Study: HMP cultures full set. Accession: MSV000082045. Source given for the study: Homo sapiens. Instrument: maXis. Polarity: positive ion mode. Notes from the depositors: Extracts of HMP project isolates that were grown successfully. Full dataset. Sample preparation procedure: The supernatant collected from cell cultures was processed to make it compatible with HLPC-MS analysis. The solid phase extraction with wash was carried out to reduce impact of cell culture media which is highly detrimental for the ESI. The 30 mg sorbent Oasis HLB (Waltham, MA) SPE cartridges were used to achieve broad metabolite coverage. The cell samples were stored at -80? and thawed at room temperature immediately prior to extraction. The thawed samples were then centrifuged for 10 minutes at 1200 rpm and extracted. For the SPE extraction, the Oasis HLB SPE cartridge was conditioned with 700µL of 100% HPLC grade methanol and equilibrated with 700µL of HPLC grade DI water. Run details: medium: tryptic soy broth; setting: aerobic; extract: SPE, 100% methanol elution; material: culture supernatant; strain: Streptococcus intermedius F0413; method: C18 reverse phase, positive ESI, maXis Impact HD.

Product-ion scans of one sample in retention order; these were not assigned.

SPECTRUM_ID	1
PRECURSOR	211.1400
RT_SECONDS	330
m/z             norm. int. [%]
===============================
211.141         100
183.142         15
86.089          10
189.084         7
98.053          6
114.091         6
199.034         6
201.964         4
193.146         4
194.106         4
84.951          3
169.068         3
154.068         3
110.052         3
$$$$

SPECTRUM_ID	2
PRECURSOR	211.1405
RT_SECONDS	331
m/z             norm. int. [%]
===============================
211.141         100
86.088          12
98.054          9
170.998         5
107.077         5
116.925         5
155.150         5
185.163         5
141.949         4
154.070         4
166.114         4
84.953          3
138.119         3
194.162         3
$$$$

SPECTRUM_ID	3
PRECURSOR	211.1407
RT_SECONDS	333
m/z             norm. int. [%]
===============================
211.141         100
138.121         11
86.087          8
123.111         8
141.098         8
181.067         6
127.083         6
113.005         5
161.992         5
168.127         5
175.031         5
129.040         5
154.067         5
$$$$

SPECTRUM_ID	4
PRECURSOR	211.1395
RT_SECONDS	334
m/z             norm. int. [%]
===============================
211.140         100
86.087          15
183.142         10
96.966          10
135.063         10
155.149         9
87.091          8
96.071          8
80.041          7
170.946         7
178.073         7
194.119         7
168.999         5
$$$$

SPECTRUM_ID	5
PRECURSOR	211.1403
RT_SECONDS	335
m/z             norm. int. [%]
===============================
211.140         100
86.089          15
138.124         8
114.083         5
165.132         5
167.069         4
183.146         4
147.086         4
155.101         3
98.053          3
129.932         3
154.068         3
155.158         3
123.049         3
$$$$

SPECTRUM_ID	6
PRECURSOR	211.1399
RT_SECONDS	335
m/z             norm. int. [%]
===============================
211.139         100
154.069         11
86.085          10
192.074         8
114.082         7
183.139         7
111.031         7
185.027         6
110.049         5
207.009         5
113.069         5
155.140         4
102.943         3
$$$$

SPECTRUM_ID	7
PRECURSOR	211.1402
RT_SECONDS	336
m/z             norm. int. [%]
===============================
211.140         100
86.089          17
183.145         15
98.048          13
198.131         7
112.058         6
138.052         5
127.079         5
192.094         4
137.066         3
$$$$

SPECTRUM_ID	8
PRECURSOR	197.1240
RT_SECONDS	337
m/z             norm. int. [%]
===============================
197.126         100
98.057          12
103.940         9
84.953          8
133.962         8
166.968         8
139.091         7
115.948         7
141.129         7
172.033         6
112.022         6
155.064         6
168.060         6
169.133         6
$$$$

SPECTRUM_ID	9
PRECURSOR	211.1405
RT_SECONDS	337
m/z             norm. int. [%]
===============================
211.141         100
86.090          19
98.053          11
138.125         11
184.121         8
183.132         6
170.186         5
155.076         5
$$$$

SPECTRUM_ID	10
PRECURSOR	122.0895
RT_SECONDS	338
m/z             norm. int. [%]
===============================
105.063         100
122.090         31
97.022          10
106.068         7
80.047          6
90.939          3
79.042          3
$$$$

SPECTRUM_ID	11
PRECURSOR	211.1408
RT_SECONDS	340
m/z             norm. int. [%]
===============================
211.140         100
86.089          16
138.124         9
183.143         9
190.966         5
135.092         5
116.150         4
116.980         4
115.088         3
186.982         3
186.090         3
160.033         3
187.981         3
139.129         3
$$$$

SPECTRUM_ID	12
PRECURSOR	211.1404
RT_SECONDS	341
m/z             norm. int. [%]
===============================
211.140         100
86.089          11
154.064         5
166.117         4
98.057          4
138.123         4
149.018         4
146.995         3
75.934          3
194.113         3
135.001         3
183.126         3
193.032         3
183.165         2
$$$$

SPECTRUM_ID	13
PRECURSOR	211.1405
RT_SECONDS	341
m/z             norm. int. [%]
===============================
211.141         100
86.088          11
97.986          8
183.148         7
138.139         7
151.034         7
201.041         7
168.107         6
127.072         6
194.113         6
167.149         5
111.111         5
145.009         5
192.106         5
$$$$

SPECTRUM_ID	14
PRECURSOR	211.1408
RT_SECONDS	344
m/z             norm. int. [%]
===============================
211.141         100
86.087          15
183.144         7
168.131         6
167.110         5
128.989         4
161.105         3
201.004         3
$$$$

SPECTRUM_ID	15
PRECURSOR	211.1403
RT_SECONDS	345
m/z             norm. int. [%]
===============================
211.140         100
86.088          22
138.120         9
87.092          8
98.052          6
206.028         6
126.071         5
127.079         5
138.049         4
165.132         4
189.110         4
173.129         4
183.102         4
85.053          3
$$$$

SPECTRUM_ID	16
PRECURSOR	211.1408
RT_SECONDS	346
m/z             norm. int. [%]
===============================
211.141         100
86.087          13
183.146         13
98.063          6
139.027         6
184.151         5
162.007         4
111.057         4
123.073         4
137.089         4
154.073         3
$$$$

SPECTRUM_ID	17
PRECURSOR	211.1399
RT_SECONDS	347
m/z             norm. int. [%]
===============================
211.141         100
183.150         11
155.146         7
154.066         7
101.952         5
153.929         5
113.130         5
126.071         5
191.955         4
194.988         4
116.031         4
184.084         4
202.029         4
80.939          4
$$$$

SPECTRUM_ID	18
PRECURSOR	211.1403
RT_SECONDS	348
m/z             norm. int. [%]
===============================
211.140         100
154.067         20
86.094          18
138.121         18
183.146         16
137.108         11
167.020         9
194.117         8
201.999         8
186.960         7
98.051          7
197.124         6
87.090          5
$$$$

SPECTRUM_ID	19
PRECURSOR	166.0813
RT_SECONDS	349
m/z             norm. int. [%]
===============================
120.074         100
166.080         23
84.948          17
121.078         15
103.045         14
124.081         13
149.076         7
149.020         6
121.093         6
119.973         5
150.053         5
131.043         5
107.041         4
102.959         3
$$$$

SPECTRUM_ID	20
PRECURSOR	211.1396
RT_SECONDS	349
m/z             norm. int. [%]
===============================
211.139         100
154.070         12
86.087          11
185.986         8
185.007         8
98.053          6
138.109         6
141.979         6
141.082         5
169.084         4
$$$$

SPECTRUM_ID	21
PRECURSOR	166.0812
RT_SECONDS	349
m/z             norm. int. [%]
===============================
120.074         100
84.951          18
166.081         11
125.005         8
103.045         6
149.100         6
138.081         5
141.021         5
121.078         5
143.995         5
120.971         4
125.979         4
164.102         4
112.080         4
$$$$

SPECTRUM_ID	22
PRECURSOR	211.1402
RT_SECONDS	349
m/z             norm. int. [%]
===============================
211.141         100
86.089          28
183.143         11
136.089         9
98.049          9
154.074         9
177.013         9
87.091          8
118.988         6
185.162         6
155.076         5
164.098         3
122.070         3
$$$$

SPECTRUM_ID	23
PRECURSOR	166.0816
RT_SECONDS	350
m/z             norm. int. [%]
===============================
120.074         100
166.082         30
121.079         14
84.951          13
107.044         8
103.049         7
143.988         7
146.032         6
163.045         5
142.027         5
80.936          5
93.060          5
120.052         4
125.979         4
$$$$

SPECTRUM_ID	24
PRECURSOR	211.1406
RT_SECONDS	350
m/z             norm. int. [%]
===============================
211.142         100
86.088          21
98.051          12
166.121         10
87.092          10
183.151         9
115.090         8
194.105         7
189.075         6
$$$$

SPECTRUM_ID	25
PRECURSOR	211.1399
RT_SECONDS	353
m/z             norm. int. [%]
===============================
211.142         100
86.086          25
111.112         6
114.086         6
84.039          5
149.016         5
137.027         5
138.120         5
98.050          4
165.063         4
183.140         3
$$$$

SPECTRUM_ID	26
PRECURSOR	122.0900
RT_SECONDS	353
m/z             norm. int. [%]
===============================
105.063         100
122.091         32
106.065         10
98.010          10
79.051          8
106.876         3
$$$$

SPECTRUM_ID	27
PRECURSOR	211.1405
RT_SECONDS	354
m/z             norm. int. [%]
===============================
211.140         100
86.087          23
183.143         11
98.054          8
188.005         4
138.119         4
113.067         4
165.101         3
165.132         3
114.088         3
185.019         3
137.068         3
82.936          2
171.108         2
$$$$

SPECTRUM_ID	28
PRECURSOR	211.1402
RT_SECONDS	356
m/z             norm. int. [%]
===============================
211.138         100
86.087          14
154.070         6
98.051          5
189.085         4
97.057          4
165.046         4
155.151         4
83.075          3
166.119         3
95.075          3
122.049         3
140.138         2
150.991         2
$$$$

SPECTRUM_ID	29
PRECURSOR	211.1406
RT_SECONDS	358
m/z             norm. int. [%]
===============================
211.140         100
86.094          22
98.053          10
98.120          8
127.081         7
183.142         7
114.086         5
185.064         5
177.042         3
165.049         3
$$$$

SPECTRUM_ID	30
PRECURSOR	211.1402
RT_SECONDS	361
m/z             norm. int. [%]
===============================
211.138         100
86.088          31
98.051          16
169.098         9
80.941          8
114.084         7
125.978         7
153.062         6
154.070         6
127.076         5
87.093          5
84.938          4
138.123         4
149.124         4
$$$$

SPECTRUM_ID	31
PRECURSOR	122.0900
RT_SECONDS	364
m/z             norm. int. [%]
===============================
105.063         100
122.091         37
106.066         12
95.044          4
103.050         4
107.069         4
$$$$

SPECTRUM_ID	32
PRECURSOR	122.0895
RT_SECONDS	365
m/z             norm. int. [%]
===============================
105.063         100
122.090         28
106.069         11
103.040         5
$$$$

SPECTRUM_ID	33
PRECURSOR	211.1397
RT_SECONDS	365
m/z             norm. int. [%]
===============================
211.140         100
114.082         14
86.088          14
138.121         11
93.058          6
100.019         6
110.057         5
181.965         5
123.106         5
175.113         4
83.008          3
84.036          3
141.144         3
84.975          3
$$$$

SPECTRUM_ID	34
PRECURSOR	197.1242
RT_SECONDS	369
m/z             norm. int. [%]
===============================
197.121         100
168.072         12
80.942          10
98.053          10
141.134         10
172.970         9
151.948         8
100.066         7
190.983         7
124.104         6
136.112         6
$$$$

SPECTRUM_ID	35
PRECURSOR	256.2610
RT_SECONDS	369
m/z             norm. int. [%]
===============================
256.261         100
233.896         13
102.086         10
211.784         9
230.995         9
158.152         8
115.958         8
88.064          7
189.994         6
121.097         5
$$$$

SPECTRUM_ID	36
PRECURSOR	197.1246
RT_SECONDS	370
m/z             norm. int. [%]
===============================
197.123         100
169.126         16
100.070         11
124.105         6
112.020         6
174.968         6
$$$$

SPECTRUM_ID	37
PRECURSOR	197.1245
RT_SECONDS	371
m/z             norm. int. [%]
===============================
197.125         100
124.107         20
125.953         8
154.076         8
100.067         7
154.963         6
192.979         6
153.133         5
188.967         4
195.093         4
138.040         4
$$$$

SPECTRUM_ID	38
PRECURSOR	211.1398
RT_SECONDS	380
m/z             norm. int. [%]
===============================
211.142         100
86.089          20
183.144         13
114.085         8
138.130         6
80.940          5
168.031         5
83.014          5
98.050          4
$$$$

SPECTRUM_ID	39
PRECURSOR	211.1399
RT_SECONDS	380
m/z             norm. int. [%]
===============================
211.142         100
86.089          24
98.053          7
87.092          6
118.028         6
138.125         6
149.934         5
154.068         4
182.911         4
151.102         4
187.065         4
183.144         4
193.101         3
183.114         2
$$$$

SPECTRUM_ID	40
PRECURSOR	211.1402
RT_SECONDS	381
m/z             norm. int. [%]
===============================
211.140         100
183.145         23
86.088          20
98.054          12
136.122         12
187.045         10
140.139         9
114.087         8
127.045         7
177.102         7
169.093         6
$$$$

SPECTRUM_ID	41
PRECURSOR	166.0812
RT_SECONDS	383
m/z             norm. int. [%]
===============================
120.074         100
166.083         51
102.960         13
91.045          8
121.077         6
149.049         6
107.044         5
125.071         5
84.947          5
120.034         5
131.044         5
139.081         5
139.113         5
148.081         4
$$$$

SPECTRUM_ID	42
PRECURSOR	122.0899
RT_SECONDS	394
m/z             norm. int. [%]
===============================
105.063         100
122.088         20
106.066         14
98.001          7
$$$$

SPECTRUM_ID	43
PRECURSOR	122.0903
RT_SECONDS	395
m/z             norm. int. [%]
===============================
105.063         100
122.090         22
77.031          10
105.021         7
83.050          6
106.066         3
$$$$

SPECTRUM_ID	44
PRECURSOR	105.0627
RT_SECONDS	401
m/z             norm. int. [%]
===============================
105.062         100
79.045          11
103.048         11
$$$$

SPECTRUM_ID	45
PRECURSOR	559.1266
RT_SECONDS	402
m/z             norm. int. [%]
===============================
559.129         100
373.099         7
372.111         4
529.771         3
156.037         3
225.034         3
223.059         3
231.004         3
450.691         3
222.930         2
224.071         2
227.054         2
525.089         2
185.130         2
$$$$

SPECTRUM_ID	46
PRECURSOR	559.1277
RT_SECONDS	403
m/z             norm. int. [%]
===============================
559.128         100
357.060         5
285.008         3
225.055         3
373.092         3
227.033         2
224.064         2
226.041         2
167.073         2
299.045         2
375.079         2
358.070         2
415.932         2
430.093         2
$$$$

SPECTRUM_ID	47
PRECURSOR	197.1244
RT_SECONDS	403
m/z             norm. int. [%]
===============================
197.125         100
98.061          17
151.958         11
149.963         10
117.953         9
169.127         9
171.955         9
153.062         8
171.941         7
172.827         6
173.050         4
181.146         4
$$$$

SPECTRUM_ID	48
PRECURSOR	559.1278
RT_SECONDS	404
m/z             norm. int. [%]
===============================
559.129         100
227.045         12
265.104         7
268.001         6
283.031         6
358.068         6
80.938          6
205.079         6
225.061         6
219.103         5
282.143         5
513.260         5
288.009         5
405.182         5
$$$$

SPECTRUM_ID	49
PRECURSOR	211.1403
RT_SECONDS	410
m/z             norm. int. [%]
===============================
211.140         100
86.087          19
97.094          6
183.147         6
87.085          5
98.055          5
165.157         4
114.084         4
166.114         4
183.119         4
155.150         3
80.936          3
$$$$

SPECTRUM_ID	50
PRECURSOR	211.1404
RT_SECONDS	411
m/z             norm. int. [%]
===============================
211.141         100
86.089          18
114.085         11
194.115         8
183.151         8
138.047         6
163.145         5
165.131         4
$$$$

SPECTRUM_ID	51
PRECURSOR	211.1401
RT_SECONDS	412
m/z             norm. int. [%]
===============================
211.141         100
86.092          10
154.074         7
155.070         5
98.055          5
185.163         3
$$$$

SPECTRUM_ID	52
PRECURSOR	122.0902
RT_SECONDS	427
m/z             norm. int. [%]
===============================
105.062         100
122.089         31
101.002         8
95.044          7
106.069         4
97.998          3
$$$$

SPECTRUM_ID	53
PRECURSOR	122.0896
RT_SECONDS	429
m/z             norm. int. [%]
===============================
105.063         100
122.089         17
116.970         6
109.006         6
105.037         5
106.055         4
106.921         4
$$$$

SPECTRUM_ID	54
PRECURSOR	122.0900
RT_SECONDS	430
m/z             norm. int. [%]
===============================
105.063         100
122.091         42
106.074         11
103.047         5
$$$$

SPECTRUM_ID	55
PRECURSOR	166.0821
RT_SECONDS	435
m/z             norm. int. [%]
===============================
120.075         100
166.084         35
121.067         13
125.063         5
102.939         4
131.047         4
150.058         4
84.953          3
135.964         3
$$$$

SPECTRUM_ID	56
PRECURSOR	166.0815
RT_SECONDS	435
m/z             norm. int. [%]
===============================
120.073         100
166.085         38
121.077         11
131.039         10
124.073         5
149.049         5
103.039         4
107.042         4
$$$$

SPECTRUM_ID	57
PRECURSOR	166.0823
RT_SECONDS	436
m/z             norm. int. [%]
===============================
120.074         100
149.071         10
166.085         10
121.077         8
121.089         7
131.047         5
95.058          5
150.099         5
124.084         4
103.048         3
150.058         2
$$$$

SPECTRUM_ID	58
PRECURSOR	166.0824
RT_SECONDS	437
m/z             norm. int. [%]
===============================
120.074         100
131.044         16
121.074         12
136.946         5
148.079         5
84.929          5
139.119         4
$$$$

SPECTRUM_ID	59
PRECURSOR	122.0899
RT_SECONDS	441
m/z             norm. int. [%]
===============================
105.063         100
122.093         26
106.063         13
79.044          4
83.051          4
105.040         4
$$$$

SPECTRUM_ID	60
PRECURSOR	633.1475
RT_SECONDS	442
m/z             norm. int. [%]
===============================
633.144         100
373.093         4
223.059         4
356.069         3
301.059         2
226.037         2
355.069         2
357.047         2
375.103         2
371.097         2
299.078         2
151.041         2
286.000         2
227.035         2
$$$$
